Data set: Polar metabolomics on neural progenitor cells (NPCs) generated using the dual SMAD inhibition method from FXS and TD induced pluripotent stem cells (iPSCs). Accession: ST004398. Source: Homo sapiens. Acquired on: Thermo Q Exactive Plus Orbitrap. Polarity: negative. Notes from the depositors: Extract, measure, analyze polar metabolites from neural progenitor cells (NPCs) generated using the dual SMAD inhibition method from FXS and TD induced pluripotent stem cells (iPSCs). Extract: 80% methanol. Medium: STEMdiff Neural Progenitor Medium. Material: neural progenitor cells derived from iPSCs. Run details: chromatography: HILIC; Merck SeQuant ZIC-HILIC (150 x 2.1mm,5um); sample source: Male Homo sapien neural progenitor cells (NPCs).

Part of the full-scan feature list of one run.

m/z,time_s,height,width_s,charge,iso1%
313.004,636,2.6e5,12,-,-
264.943,636,1.5e5,7,-,-
390.982,636,1.4e5,14,1,16
332.969,637,1.6e5,13,-,-
165.040,638,4.0e5,17,-,-
174.040,638,3.7e5,7,-,-
115.014,638,2.5e5,6,-,-
123.030,638,2.4e5,27,-,-
94.040,638,2.2e5,9,-,-
180.077,638,2.2e5,29,-,-
109.003,638,1.5e5,6,-,-
206.068,638,1.5e5,13,-,-
123.038,638,1.5e5,13,-,-
139.061,638,1.3e5,6,-,-
135.038,638,1.3e5,12,-,-
137.054,638,1.3e5,13,-,-
110.035,639,1.1e6,13,-,-
110.043,639,4.0e5,30,-,-
160.062,639,3.8e5,13,-,-
117.020,639,3.7e5,13,-,-
98.035,639,3.3e5,24,-,-
104.024,639,2.8e5,7,-,-
84.019,639,2.5e5,7,-,-
164.057,639,1.5e5,23,-,-
201.089,639,1.4e5,12,-,-
244.952,641,8.8e5,10,-,-
322.930,641,4.4e5,9,1,7
334.958,641,3.2e5,6,-,-
226.941,641,3.0e5,11,-,-
148.963,641,2.0e5,9,-,-
471.066,641,1.7e5,9,1,14
156.935,641,1.3e5,9,-,-
88.987,642,9.6e5,12,-,-
288.950,642,2.8e5,10,-,-
210.972,642,2.4e5,12,-,-
253.084,642,1.6e5,7,-,-
269.116,642,1.5e5,9,-,-
588.076,642,2.1e5,11,-,-
275.089,645,5.3e5,9,1,10
246.062,645,4.1e5,8,-,-
